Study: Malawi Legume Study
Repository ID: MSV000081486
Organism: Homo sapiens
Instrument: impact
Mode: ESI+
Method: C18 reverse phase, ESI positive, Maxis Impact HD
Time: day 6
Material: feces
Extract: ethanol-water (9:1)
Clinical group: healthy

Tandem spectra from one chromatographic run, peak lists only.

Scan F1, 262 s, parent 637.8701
80.0517 18
87.0416 21
89.0569 83
90.0596 4
102.0643 31
107.0677 4
117.0873 8
124.0774 47
131.0661 5
133.0821 100
134.0845 5
144.0728 11
146.0894 28
155.0958 21
164.0980 3
166.0858 11
168.1024 17
175.0917 7
177.1077 66
178.1095 6
188.0976 10
190.1138 8
193.1021 4
199.1204 27
210.1108 5
221.1325 25
232.1270 4
239.1492 3
243.1448 11
254.1332 5
265.1584 8
276.1508 5
277.0863 4
287.1651 4
298.1584 3
353.2108 3

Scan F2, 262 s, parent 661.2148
80.0524 26
87.0418 26
89.0570 90
102.0641 22
111.0700 4
113.0557 5
117.0883 9
124.0776 35
131.0655 6
133.0823 100
134.0849 9
144.0750 13
146.0882 25
155.0949 12
166.0858 21
168.1027 17
175.0913 10
177.1074 64
178.1118 9
188.0996 16
190.1142 13
193.1030 8
199.1194 17
210.1113 17
212.1298 8
221.1302 20
232.1266 9
243.1439 9
254.1369 15
265.1554 11
276.1478 8
279.8133 6
309.1645 5
437.2298 6
481.2527 7
657.3430 9

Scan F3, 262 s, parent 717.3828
89.0571 18
111.0686 5
124.0795 17
127.0332 5
133.0830 25
145.0467 10
146.0850 5
149.1292 5
155.0994 5
161.1279 7
163.0537 21
175.0941 8
177.1072 14
199.1233 8
221.1335 10
229.1859 5
236.1511 6
243.1452 6
265.1497 6
287.1780 5
289.0864 5
299.1222 5
301.1448 7
325.0995 8
357.2687 100
358.2748 9
359.2776 8
375.2780 18
376.2829 8
393.2728 5
404.2303 5
430.0328 5
467.0246 6
573.3367 5
634.4762 6
642.9833 7

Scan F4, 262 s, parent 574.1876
80.0527 18
87.0413 8
89.0569 100
90.0609 7
102.0644 40
117.0886 7
124.0780 37
133.0819 80
144.0733 18
146.0899 24
155.0951 21
164.0992 6
166.0868 20
168.1017 18
175.0767 6
177.1066 53
178.1120 5
188.0995 19
190.1153 8
193.1065 5
199.0874 6
199.1205 20
210.1138 9
212.1300 4
219.1087 8
221.1271 22
232.1226 14
233.0650 5
235.7887 7
243.1441 8
254.1358 8
265.1534 9
276.1504 5
279.8117 11
283.1667 7
309.1768 5

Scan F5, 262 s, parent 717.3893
89.0604 7
133.0815 12
133.1448 4
135.1149 5
144.0731 6
145.0394 4
155.0980 11
163.0595 16
168.1026 5
213.8035 6
219.1348 5
221.1384 10
222.1431 4
226.0646 4
229.1946 5
243.1444 6
285.0580 5
297.1139 5
299.1364 5
308.0740 5
325.1234 5
357.2712 100
358.2729 27
375.2745 17
377.0229 5
393.2935 6
394.2919 4
429.1194 5
555.4434 5
557.0962 4
583.2472 5
625.1077 4
670.6541 5
697.6247 6
698.6965 6
699.3666 5

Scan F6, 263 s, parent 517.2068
87.0445 14
89.0567 66
102.0663 13
111.0723 9
133.0845 73
137.0556 9
142.9347 100
146.0919 27
160.8004 10
168.1027 24
169.2015 20
172.0839 10
175.0958 9
177.1127 14
188.0987 34
191.1128 9
236.1203 16
245.0005 11
253.9685 10
311.2119 12
337.0896 12
372.4084 11
417.1191 12
469.2385 10
515.5250 14
517.2106 24

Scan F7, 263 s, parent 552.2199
80.0534 44
87.0421 18
89.0582 95
90.0601 9
102.0664 28
117.0881 16
124.0766 46
133.0329 9
133.0847 87
146.0910 51
155.0953 14
166.0883 15
168.1050 11
177.1095 33
190.1175 9
192.1068 9
199.1243 11
221.1366 14
221.8042 8
265.1580 18
279.8136 12
283.1730 12
309.1828 8
327.2032 9
371.2249 10
395.2199 10
407.0374 8
413.2315 28
415.2334 10
431.2403 11
493.1890 27
511.1923 26
512.1992 9
529.2063 100
530.2121 23
531.2072 11

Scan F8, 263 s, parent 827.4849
87.0413 18
89.0579 52
102.0674 13
117.0889 23
124.0791 16
133.0831 100
134.0860 10
168.1036 23
177.1098 60
179.0964 10
199.1199 12
207.7887 11
215.1377 16
221.1308 28
232.1136 10
242.1326 16
242.1586 10
243.1532 13
265.1563 34
278.1700 10
309.8456 13
311.9160 11
359.2296 12
371.0611 10
418.2074 10
456.2639 17
469.0348 19
569.3919 12
589.9333 11
603.3254 12
607.0213 10
617.1007 13
685.3282 10
818.5007 10
825.3038 10
825.4792 15

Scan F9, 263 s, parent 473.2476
80.0549 7
81.0695 6
105.0646 6
121.0952 10
137.1321 6
140.0686 8
148.1202 7
158.9830 6
163.1446 11
177.0751 7
179.1377 7
186.1317 8
195.1377 11
212.0390 7
214.0706 9
219.1151 8
228.8938 6
255.1217 9
262.1227 8
273.2260 6
275.1972 6
282.0769 6
287.1928 6
298.1592 8
299.1340 6
313.8772 6
325.0391 9
356.0084 13
357.2728 100
358.2744 35
375.2782 7
376.2831 10
385.3033 9
407.1390 7
439.3358 7
462.4901 9

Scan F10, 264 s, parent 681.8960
80.0525 7
87.0423 21
89.0573 100
102.0661 24
107.0672 5
117.0892 14
124.0778 50
131.0694 12
133.0837 95
134.0863 14
144.0728 12
146.0915 37
147.0967 4
155.0960 20
166.0854 20
168.1031 15
175.0910 7
177.1087 57
178.1085 5
188.1008 11
190.1186 15
199.1187 17
210.1127 6
212.1280 8
221.1338 29
222.1414 4
232.1237 13
243.1468 12
250.8244 4
254.1420 4
265.1577 13
309.1825 4
338.1047 4
365.1268 11
366.1356 5
609.7618 4

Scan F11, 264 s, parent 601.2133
80.0532 19
87.0425 24
89.0581 100
90.0616 8
102.0663 31
107.0689 8
111.0715 4
117.0865 5
124.0776 55
131.0639 6
133.0831 86
134.0858 9
144.0736 23
146.0921 18
155.0973 27
164.1036 5
166.0865 20
168.1049 26
175.0936 8
177.1088 76
178.1143 7
188.0967 14
190.1179 11
196.0797 5
199.1236 17
210.1113 9
221.1362 30
232.1319 6
239.1450 8
243.1473 8
254.1424 9
265.1535 11
276.1542 8
309.1863 5
353.2079 6
437.2297 6

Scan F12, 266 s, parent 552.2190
75.0424 7
87.0420 7
89.0578 50
124.0802 13
133.0818 58
144.0768 14
145.8759 8
147.0402 8
155.0937 11
168.1024 14
172.9404 7
175.0742 7
175.1441 7
177.1079 16
178.1199 7
192.0971 10
205.1081 9
210.1177 20
221.1356 15
248.0973 7
295.1708 11
315.9879 9
395.2204 23
396.2233 11
413.2288 60
414.2414 11
431.2409 13
432.2460 7
493.1755 21
494.1872 17
511.1535 8
511.1934 56
515.1901 8
529.2072 100
530.2176 27
531.2120 8

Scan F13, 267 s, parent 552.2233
80.0532 12
89.0571 21
102.0650 10
124.0771 17
133.0836 31
146.0667 9
146.0920 23
155.0959 12
177.1087 22
190.1202 13
199.1283 9
208.0602 8
221.1314 14
261.1370 9
263.1885 9
308.0737 9
344.8014 8
347.0581 9
349.0562 12
355.2591 10
357.2681 9
373.2702 12
395.2216 29
406.2069 8
413.2337 39
414.2347 22
431.2394 39
432.2380 8
449.2366 10
493.1879 11
494.1833 10
511.1991 27
512.1931 25
529.2070 100
530.1596 11
530.2024 16

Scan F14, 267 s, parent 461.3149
81.0496 7
109.0989 6
113.0013 7
129.0968 5
142.0526 8
143.0642 6
145.0987 8
179.0135 5
193.0979 6
199.0803 5
222.0861 6
251.1098 6
257.0164 6
269.1311 6
271.0753 5
272.1803 5
299.1302 5
311.0950 5
316.0045 6
321.2514 6
332.1336 7
337.0987 6
338.2009 5
340.9236 8
381.2235 11
390.4300 11
399.0520 8
402.9885 6
417.0756 13
422.0182 7
439.9716 5
443.2154 5
443.3484 6
458.3073 7
459.1016 5
461.3174 100

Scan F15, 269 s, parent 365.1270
105.0313 3
113.9165 2
117.0868 2
147.1102 2
175.0554 2
181.8863 2
182.0364 2
182.1199 2
193.1095 2
203.0610 2
211.0150 3
215.0099 2
227.0851 2
234.9123 3
239.0546 3
242.0864 2
265.0764 2
271.0380 2
295.2312 2
305.1737 2
308.2257 2
315.0504 2
317.0751 3
317.2051 2
319.1541 2
321.0343 2
321.2636 2
331.0949 2
336.0400 3
343.0013 2
348.0682 2
360.4054 3
363.1013 2
363.1695 2
363.2004 2
365.1280 100

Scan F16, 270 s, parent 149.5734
88.0456 21
89.0467 26
90.9002 21
93.0672 15
98.9973 15
105.0323 100
122.0669 12
126.9695 26
128.0168 15
146.0273 27

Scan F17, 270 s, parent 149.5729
95.0502 11
105.0314 100
106.0610 8
110.0081 15
124.0300 15
127.0148 16
128.0133 7
136.0382 14
139.0410 13
145.8466 11
146.0267 8

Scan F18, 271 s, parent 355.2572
99.0390 7
105.0338 4
119.0838 8
120.0816 4
124.0279 6
133.1007 14
145.1021 8
147.1141 11
168.9956 4
174.1344 4
185.1281 6
187.1439 6
193.1017 6
201.1602 8
206.1596 4
209.0928 4
213.1098 4
215.1772 8
223.1358 8
233.1546 5
235.0735 5
239.1785 6
241.1831 4
245.1522 8
245.9571 7
249.1853 5
259.1634 7
261.1847 5
275.1976 10
303.8748 4
311.1429 5
318.0709 6
320.2444 7
337.2484 7
353.2054 5
355.2596 100

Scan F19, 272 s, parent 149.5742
86.9711 8
105.0330 100
106.0335 26
128.0184 12

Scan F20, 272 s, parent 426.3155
105.0655 5
107.0807 3
111.9964 3
119.0787 3
127.0718 3
131.0808 3
133.0980 7
159.1151 11
161.1322 3
174.1303 4
183.1109 3
189.1718 3
199.1434 5
199.9984 3
201.1644 3
211.1654 3
227.1432 3
239.1782 5
245.1451 8
255.1785 3
256.7563 3
259.1526 3
273.1819 3
277.2042 3
315.1156 3
337.2499 4
338.2189 3
355.2105 5
355.2575 100
356.2633 15
356.3035 3
373.2694 50
374.2697 5
389.1533 3
391.2848 8
426.3147 9

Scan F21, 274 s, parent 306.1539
79.0513 8
81.0717 10
98.9750 20
109.1025 10
121.1006 9
133.0974 8
144.9705 8
158.9936 7
177.0098 8
179.0006 8
179.1052 8
181.1163 7
199.0696 9
205.0152 9
227.1684 8
235.0815 9
236.9905 7
237.1441 9
244.0352 11
253.0968 11
256.7563 11
260.1166 10
265.1042 16
269.1108 7
271.1202 14
275.1632 7
279.1383 8
280.9994 10
283.1146 12
287.1219 10
288.1484 8
288.1966 9
296.1324 13
297.1454 24
298.1424 9
306.1566 100

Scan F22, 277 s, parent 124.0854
84.0574 6
84.9602 11
97.0705 6
101.0086 5
101.9865 6
107.0594 5
124.0848 100

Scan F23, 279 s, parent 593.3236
124.0755 5
125.0784 2
133.0831 3
164.0665 13
166.0955 3
177.1113 3
180.0996 90
181.1031 12
211.1227 3
212.1280 2
270.1291 2
285.1514 2
301.1490 21
302.1490 3
303.1652 100
304.1333 2
304.1690 24
305.1728 2
343.1596 35
344.1669 16
345.1656 2
347.9475 2
466.2271 5
467.2293 7
468.2422 28
469.2435 4
470.2450 3
555.2632 3
573.2610 6
591.3104 19
593.3254 25

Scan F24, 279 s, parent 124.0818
96.0441 9
117.9680 6
124.0837 100

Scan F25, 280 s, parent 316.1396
105.0323 9
106.0362 2
125.0784 3
148.9878 2
149.0190 3
149.0576 100
150.0589 7
160.0004 2
180.1003 14
222.0419 2
240.0522 5
259.0646 2
303.1664 3

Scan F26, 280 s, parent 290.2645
87.0412 7
118.0805 4
137.0056 7
147.1148 9
167.0050 5
167.1046 6
173.1280 7
178.0073 6
180.0063 5
189.9906 8
207.9390 13
227.0001 7
233.8788 10
237.1449 7
239.1279 8
242.2475 35
243.2516 7
258.2980 4
264.9341 5
271.2368 7
272.2482 4
290.2652 100

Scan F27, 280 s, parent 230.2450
115.0765 7
125.0659 6
149.0798 8
153.0179 6
168.0323 9
196.0219 6
201.1248 13
206.0360 8
209.0569 14
211.2514 10
212.2298 6
230.2435 100

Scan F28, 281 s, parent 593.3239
124.0737 7
164.0679 6
180.0990 75
181.1023 9
301.1497 13
302.1520 3
303.1656 100
304.1684 20
305.1681 2
343.1592 16
344.1663 9
345.1739 2
466.2267 4
468.2418 19
469.2426 6
591.3060 8
593.3255 21

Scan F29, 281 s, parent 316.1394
105.0313 16
134.0943 2
148.9949 3
149.0572 100
150.0621 8
166.0671 2
177.0185 3
180.0981 19
181.0995 3
192.9374 2
236.0547 2
240.0490 10
258.0585 5
270.0803 2
301.1574 2
303.1690 8
316.1431 2

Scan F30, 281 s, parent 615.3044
93.0698 7
134.9309 7
144.0686 6
146.0552 12
164.0904 9
180.0960 8
190.0797 9
202.0854 39
203.0858 12
266.0929 6
299.9467 8
303.1519 11
311.1325 26
313.0974 13
313.1467 91
314.1505 21
323.1382 6
325.1460 28
326.1475 14
337.1044 9
365.1346 10
366.1529 9
367.1702 19
401.3305 11
474.4529 6
490.2271 21
491.2322 12
492.8463 6
511.1949 8
512.2085 6
530.2087 7
547.3121 7
559.0086 7
588.2510 7
613.2867 48
615.3102 100

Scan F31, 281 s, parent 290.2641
116.9858 6
121.9039 5
141.1241 4
149.0929 4
152.0225 5
158.0255 9
162.0650 3
166.0529 6
175.1909 5
176.9516 5
190.0953 5
209.0337 5
212.2363 3
220.0238 5
222.0180 5
228.9993 4
242.2429 23
244.2196 4
245.2276 3
246.1158 5
246.1511 8
246.9850 3
247.1309 5
248.1440 4
252.0594 6
260.1452 4
266.0025 5
272.2535 4
282.0414 4
290.2638 100

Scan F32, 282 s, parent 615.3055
111.0695 10
137.0583 9
146.0489 13
147.0627 9
149.0178 9
149.0571 8
155.0841 12
155.0997 9
175.1262 9
177.1188 10
190.9591 8
202.0792 55
203.0875 17
206.7774 8
229.9176 8
241.0244 8
259.0341 10
294.1475 8
297.1819 11
311.1325 17
313.1515 78
314.1439 12
315.1543 8
323.1467 11
325.1461 47
337.1109 15
365.1361 11
383.3269 14
401.1352 8
436.2574 14
447.2319 8
469.2128 8
490.2125 10
578.3748 15
613.2930 22
615.3076 100

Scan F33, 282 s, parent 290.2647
85.0980 6
86.0574 4
90.9727 8
99.0788 7
107.0788 7
118.0821 6
122.0769 12
141.0131 6
148.8986 6
166.0845 6
175.0338 6
177.0170 8
195.0184 4
195.1105 6
212.8901 6
214.9166 6
224.8863 5
229.1910 4
232.1010 6
241.0452 7
242.2453 51
243.2511 4
247.1175 6
262.0612 6
272.2583 10
273.2556 6
278.1057 7
290.2647 100

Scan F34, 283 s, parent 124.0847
84.9551 6
98.0175 8
124.0851 100

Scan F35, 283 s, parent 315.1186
84.0372 2
105.0318 10
106.0315 2
124.0736 4
125.0357 2
133.1089 3
148.0792 2
149.0577 100
150.0590 15
151.0615 2
180.1025 2
185.0662 3
204.0516 2
219.0228 2
240.0551 2
242.0645 2
258.0598 3
290.0804 2
303.1616 3
313.1203 2

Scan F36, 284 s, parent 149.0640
93.9676 15
104.0071 16
105.0314 100
124.9877 15
131.9985 12
132.1010 18
135.0444 18
147.0326 15

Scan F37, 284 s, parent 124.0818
74.9733 4
84.0452 3
97.0308 4
107.0863 4
124.0851 100

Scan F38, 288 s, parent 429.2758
111.0794 6
133.9869 8
149.1347 11
150.0487 5
177.1574 7
178.9986 6
243.0812 7
264.8605 5
268.8726 7
278.2189 5
289.1112 6
299.1587 5
303.0240 9
311.1543 5
311.2358 5
317.6575 6
322.1080 7
343.1063 8
346.0490 5
349.0334 11
352.1448 6
367.0580 13
367.1669 8
387.1398 6
388.2349 6
403.2458 5
407.0571 7
427.2717 5
427.3245 8
429.2733 100

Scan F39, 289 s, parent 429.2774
90.9731 10
115.0369 6
125.0788 6
125.1034 8
150.8444 5
154.0142 6
157.0215 5
163.0704 13
180.1047 9
216.1329 5
217.0679 8
218.0485 7
219.0926 7
235.1272 6
252.8618 7
259.0455 6
273.1004 7
285.1258 8
285.1788 8
303.1387 5
310.9987 5
326.1575 14
329.1024 6
349.1328 6
368.9267 7
387.2209 7
391.0457 8
399.2308 5
406.0468 11
406.2865 6
409.3454 9
413.0683 8
417.0523 5
425.2078 7
427.4295 8
429.2755 100

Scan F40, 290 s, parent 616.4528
117.0865 45
133.0808 50
173.1301 27
206.9647 47
221.1357 44
241.9531 31
242.9296 32
245.9346 44
247.9261 43
269.1342 28
269.9291 88
270.9145 32
274.2312 29
289.9386 44
290.9318 33
309.9483 32
311.9509 42
329.9577 28
331.9499 41
351.9513 82
365.3177 31
371.9581 37
383.3220 61
393.9638 38
401.3370 35
411.9160 39
413.9709 44
433.9763 43
437.1414 30
455.3087 30
475.9818 47
477.9822 100
513.2092 37
519.9943 37
539.9959 41
558.0193 50
